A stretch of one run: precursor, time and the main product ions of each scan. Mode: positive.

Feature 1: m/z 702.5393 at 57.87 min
684.6054 24
390.3256 100
364.2883 75
339.3262 19
313.3248 17

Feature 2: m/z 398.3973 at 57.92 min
338.3770 100

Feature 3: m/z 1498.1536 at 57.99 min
1398.0598 14
964.7959 11
814.9934 12
775.6339 19
771.8428 13
770.8821 12
764.7037 19
763.6262 19
760.7833 13
754.6304 15
752.6194 32
751.7939 34
750.8785 76
749.6669 27
748.6541 43
747.7388 53
746.8608 25
745.7885 18
744.6144 12
728.7367 13
727.7537 12
723.7724 30
722.2878 100
708.6300 13
605.9968 11
486.2007 12
389.3063 11
364.2915 16

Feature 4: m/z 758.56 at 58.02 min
617.5485 68
294.3147 22
184.0730 100

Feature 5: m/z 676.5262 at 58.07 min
658.6040 17
392.3099 9
364.2628 100
313.3045 22

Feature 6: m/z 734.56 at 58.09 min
593.6436 62
592.6554 8
591.6408 6
266.3156 32
184.1028 100

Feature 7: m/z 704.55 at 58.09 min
648.4286 5
592.3637 6
341.2953 12
340.2917 21
339.2890 11
315.2790 8
314.2758 16
313.2739 9
311.2936 80
283.2625 100
255.2314 94
227.2001 77
184.0730 50

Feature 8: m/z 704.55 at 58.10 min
687.7203 5
686.6497 57
685.6837 11
648.4988 5
563.6037 65
393.3250 4
392.3189 50
391.3255 69
390.3473 42
366.3061 52
365.3198 100
364.3516 72
341.3550 15
340.3555 27
339.3521 17
315.3341 7
314.3352 14
313.3151 10
311.3449 21
283.3155 23
255.2767 19
227.2260 15
184.0933 7

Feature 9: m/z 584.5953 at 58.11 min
584.5965 100
566.5864 31
550.5916 6
538.5541 24
524.5384 30
510.5234 38
506.5641 6
496.5079 40
482.4918 42
468.4764 42
464.5184 10
454.4604 38
450.5020 9
440.4449 22
436.4865 8
424.4502 5
422.4709 10
408.4555 17
394.4398 9
328.3199 7
310.3093 7
299.3173 16
296.3304 71
284.2943 11
270.2782 6
256.2628 5
242.2475 7
228.2318 6

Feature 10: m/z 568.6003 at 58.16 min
551.5742 57
550.6175 100
532.5907 8
312.3155 12
296.2991 11

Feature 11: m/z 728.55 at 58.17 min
390.2756 16
365.2930 11
364.2910 15
363.2886 8
339.2884 100
292.2993 7
135.1166 4
121.1009 5
95.0850 5

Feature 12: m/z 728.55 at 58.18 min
710.6093 26
587.6097 23
390.2964 100
366.3086 16
365.3205 36
364.3761 29
339.3277 20

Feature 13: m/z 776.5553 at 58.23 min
758.5921 15
635.5465 5
392.2993 100
385.3168 33

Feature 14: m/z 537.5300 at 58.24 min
537.5340 20
327.3358 9
310.3095 9
299.3048 96
282.2784 100
281.2944 46
271.2737 9
254.2471 8
253.2633 4

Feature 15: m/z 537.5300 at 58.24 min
520.3280 10
519.5591 51
327.3807 10
310.3532 5
309.3623 30
299.3344 100
282.3239 53
271.2612 8
254.3013 4
253.3203 24

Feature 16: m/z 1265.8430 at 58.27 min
1248.2728 14
1236.2136 6
1230.7084 4
1208.6855 6
1169.2700 6
1053.3451 5
982.8490 4
975.1470 5
839.8093 9
838.7774 8
826.6827 100
825.8179 12
807.8560 5
800.7990 6
786.8364 4
629.4815 5
350.2742 5
309.2578 15
282.3037 4

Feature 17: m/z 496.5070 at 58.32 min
479.4994 44
478.5399 27
461.4761 100
167.1599 7

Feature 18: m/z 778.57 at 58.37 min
760.6564 17
637.6121 14
394.3234 5
393.3083 12
392.3036 11
390.3010 100
389.4089 39
386.3502 4

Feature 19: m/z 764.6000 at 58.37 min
186.0126 11
185.0421 27
184.0732 100

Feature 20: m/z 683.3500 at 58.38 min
666.2052 100
664.9149 8
627.5439 10
339.9326 25
309.2629 85
291.2315 14

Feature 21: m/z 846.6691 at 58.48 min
788.7200 17
787.6948 14
705.6725 100
661.7306 47
660.8486 6
659.7235 5
184.0301 44

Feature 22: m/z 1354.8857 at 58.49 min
789.6607 72
788.6708 100
787.7748 5
786.6091 6
567.6252 5
566.6954 15

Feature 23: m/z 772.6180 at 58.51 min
631.6329 47
630.6812 10
629.6266 4
184.0878 100

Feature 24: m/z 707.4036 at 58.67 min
690.4017 57
689.6875 18
566.5817 7
351.3369 100
333.3708 27
321.9802 34
184.1441 7

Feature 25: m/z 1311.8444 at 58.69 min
1294.1288 12
1109.0153 5
1090.9761 17
788.7379 65
773.8232 4
772.7592 18
746.7501 100
566.7213 6
524.6324 6

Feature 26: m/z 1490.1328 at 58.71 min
1455.4702 6
1433.0713 10
1432.2627 15
1349.2227 9
971.7511 100
912.7235 47
891.9438 9
886.7146 69
885.7887 25
864.7832 5
851.0461 13
839.6930 8
822.5441 6
802.7920 10
790.7322 7
788.8269 62
772.7614 12
770.9003 14
757.8533 4
747.7047 22
744.6992 10
732.0186 5
720.6000 9
703.6389 41
693.7523 6
618.5904 6
617.6040 7
308.2467 8

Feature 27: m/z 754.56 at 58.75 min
736.6650 34
735.7489 4
613.6339 42
394.3356 56
393.3578 100
392.4133 69
390.3241 7
363.3162 17
362.3059 27
361.3443 15

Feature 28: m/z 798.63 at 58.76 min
657.6548 17
185.0542 14
184.0902 100

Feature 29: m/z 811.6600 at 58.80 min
793.7189 21
752.6016 20
751.5934 26
184.0465 100

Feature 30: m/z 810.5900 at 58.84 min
810.5957 45
751.5224 67
627.5302 90
605.5490 36
440.4815 10
184.0730 100
146.9815 62

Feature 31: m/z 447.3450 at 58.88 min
307.1954 30
289.1181 100
149.0910 6
141.1535 78
99.1223 18
85.1171 24

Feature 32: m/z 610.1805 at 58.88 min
418.9939 4
415.0358 10
400.9836 15
355.0692 100
299.0610 14
285.0089 21
281.0504 20
266.9984 12
239.0944 9
221.0838 31
149.0445 15
147.0653 4

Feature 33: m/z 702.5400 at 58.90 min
684.5964 32
392.2930 65
390.3034 61
364.2672 100
339.3369 27
313.3178 9
311.2810 12

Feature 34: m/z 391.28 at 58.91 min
294.3150 100
292.3622 6
279.1167 18
167.0301 5
149.0289 20

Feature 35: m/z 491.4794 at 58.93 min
491.4800 13
221.1895 13
207.1739 13
193.1945 15
193.1583 15
179.1790 19
179.1426 22
169.1220 16
165.1634 30
165.1269 20
155.1063 35
151.1476 59
151.1113 25
149.1321 12
141.0905 20
137.1321 69
137.0957 40
127.0749 26
123.1164 93
123.0801 34
121.1008 15
113.0592 90
111.1164 23
111.0800 13
109.1007 100
109.0644 14
97.1006 31
95.0849 60

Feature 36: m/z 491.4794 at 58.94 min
473.4899 100
455.4798 8
445.4836 13
435.3976 17
421.3662 16
407.3631 24
393.3790 20
379.3526 14
365.3678 28
351.3466 25
337.3244 24
323.2906 29
309.2797 26
295.2853 23
281.2647 25
267.2297 22
253.2521 17
239.1986 15
225.1658 15
221.2720 8
211.1642 12
197.1459 11
193.1693 7
183.2122 8
179.1584 9
169.1470 8
137.1021 8
123.0951 8

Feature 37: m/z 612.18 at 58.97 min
420.9926 7
417.0333 12
402.9818 21
401.9847 6
400.9825 7
357.0668 100
356.0699 40
355.0692 66
301.0581 12
300.0615 5
299.0610 14
287.0060 21
286.0090 11
285.0089 23
283.0477 17
282.0508 9
281.0505 19
268.9956 12
267.9980 6
266.9987 15
264.2676 6
239.0947 13
223.0804 18
222.0845 11
221.0839 40
151.0412 6
149.0445 25
147.0652 7

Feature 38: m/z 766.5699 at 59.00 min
748.6618 22
625.6329 11
611.5922 9
406.3198 4
390.2959 43
389.3403 44
378.2990 100
377.4347 14
376.3295 4
364.3071 5
184.0717 5

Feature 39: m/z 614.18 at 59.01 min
419.0322 11
417.0321 8
404.9790 14
403.9821 8
402.9800 10
359.0650 59
358.0664 44
357.0666 100
356.0691 27
355.0690 18
301.0582 12
299.0609 6
287.0057 20
286.0088 7
285.0084 8
283.0476 20
281.0494 7
268.9962 11
265.2707 11
264.2675 11
241.0909 8
239.0944 7
223.0802 26
222.0837 12
221.0836 23
151.0413 12
149.0442 19
147.0652 7

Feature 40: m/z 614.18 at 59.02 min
597.1824 11
581.2413 10
373.2107 6
359.0786 66
358.1044 48
357.1102 100
356.0974 32
355.0684 21
283.1328 5

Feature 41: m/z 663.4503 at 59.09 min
607.3894 22
551.3271 76
495.2641 100
439.2017 13

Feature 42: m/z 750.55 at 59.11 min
733.7003 4
732.7615 15
707.5835 27
663.6310 29
609.6695 100
608.6637 27
607.6245 29
606.8837 8
565.6384 10
390.9724 4
390.3317 52
387.4084 26
364.4193 47
361.4448 6
359.3445 6
184.1329 14

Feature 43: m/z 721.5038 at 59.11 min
581.5391 12
186.0770 5
185.0763 18
184.0728 100

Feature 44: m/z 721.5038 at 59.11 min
663.4696 28
581.5941 100
580.5623 38
579.6102 11
185.1011 7
184.0253 45

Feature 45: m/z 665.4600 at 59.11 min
553.3337 27
552.3309 11
497.2705 100
496.2678 71
495.2643 14
441.2082 31
440.2053 32
439.2014 9
385.1454 5
384.1428 6

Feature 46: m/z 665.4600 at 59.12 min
609.4106 100
608.6381 30
553.3575 12
552.4040 6

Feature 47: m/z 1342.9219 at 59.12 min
1326.0463 60
1308.2240 17
1269.4641 52
1105.0040 27
1085.8109 26
978.4977 28
917.7045 17
876.9189 12
799.9722 16
791.5828 13
790.8669 13
777.6478 5
758.6947 33
740.7344 18
664.8588 42
663.5750 100
652.6312 12
624.5134 37
622.9824 5
607.7040 15
567.5958 28
562.2235 7
554.5443 6
551.4354 15
439.2326 14
344.2203 15

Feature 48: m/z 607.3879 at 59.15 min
551.3276 17
495.2644 100
439.2021 37
383.1398 5

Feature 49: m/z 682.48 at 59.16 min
673.6752 23
665.5473 100
664.6246 63
649.9001 5
647.4565 20
636.7264 9
626.4077 49
620.7555 6
619.7813 5
581.6343 9
577.5231 5
570.4306 4
564.6437 5
549.6080 27
535.4000 6
429.1811 4
426.3222 5
399.6598 8
397.3603 4
381.1919 5
340.7821 5
312.3904 4
304.3180 7
283.3378 5
223.1664 5
187.1790 6

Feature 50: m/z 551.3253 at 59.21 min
495.2649 100
439.2024 81
383.1401 27
327.0775 4

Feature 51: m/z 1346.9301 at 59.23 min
1328.9781 8
1310.8770 4
1184.0000 4
1143.9358 100
1143.0159 13
981.8702 35
981.0040 16
956.8782 4
819.8480 8
818.8326 19
790.9385 5
762.6390 8
723.3549 5
657.8383 69
656.6730 41
639.7186 20
638.7631 18

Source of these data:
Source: Homo sapiens
Mass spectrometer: LTQ Orbitrap Velos
Preparation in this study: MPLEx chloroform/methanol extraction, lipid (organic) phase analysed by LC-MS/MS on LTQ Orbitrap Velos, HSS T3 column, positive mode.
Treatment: icMERS-CoV infection
Time: 12 h
Method: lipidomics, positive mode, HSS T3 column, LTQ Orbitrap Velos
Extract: MPLEx chloroform phase (lipids)
Material: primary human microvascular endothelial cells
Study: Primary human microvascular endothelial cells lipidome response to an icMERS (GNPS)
